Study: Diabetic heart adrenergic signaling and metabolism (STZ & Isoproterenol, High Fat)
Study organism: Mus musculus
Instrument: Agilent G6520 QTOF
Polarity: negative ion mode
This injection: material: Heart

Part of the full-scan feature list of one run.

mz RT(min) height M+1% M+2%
691.978 16.34 9.2e2 - -
192.071 16.34 8.0e2 - -
486.255 16.34 7.8e2 - -
177.039 16.34 7.5e2 - -
389.130 16.34 7.3e2 - -
661.373 16.34 6.9e2 60 -
136.893 16.36 1.5e3 - -
504.296 16.36 1.1e3 - -
475.297 16.36 1.1e3 - -
502.267 16.36 1.0e3 - -
195.037 16.36 8.8e2 - -
980.292 16.36 8.0e2 - -
490.290 16.37 1.2e3 - -
253.017 16.37 7.6e2 - -
235.923 16.37 6.9e2 - -
505.283 16.39 1.2e3 - -
517.283 16.39 1.1e3 - -
195.812 16.39 7.1e2 - -
488.285 16.41 1.8e3 - -
327.022 16.41 1.7e3 - -
274.886 16.41 9.1e2 - -
391.253 16.41 7.6e2 - -
531.303 16.41 6.9e2 - -
257.927 16.42 1.0e3 - -
529.288 16.42 9.5e2 - -
289.912 16.44 1.0e3 - -
347.214 16.44 8.8e2 - -
116.959 16.46 1.4e3 - -
416.272 16.46 1.2e3 - -
321.198 16.46 7.2e2 - -
435.288 16.47 1.7e3 - -
491.270 16.47 1.4e3 - -
318.148 16.47 7.1e2 - -
459.307 16.49 1.1e3 - -
289.909 16.49 9.6e2 - -
448.274 16.49 8.9e2 - -
464.277 16.49 8.4e2 - -
637.349 16.49 8.3e2 - -
361.189 16.49 7.1e2 - -
530.320 16.51 1.2e3 - -
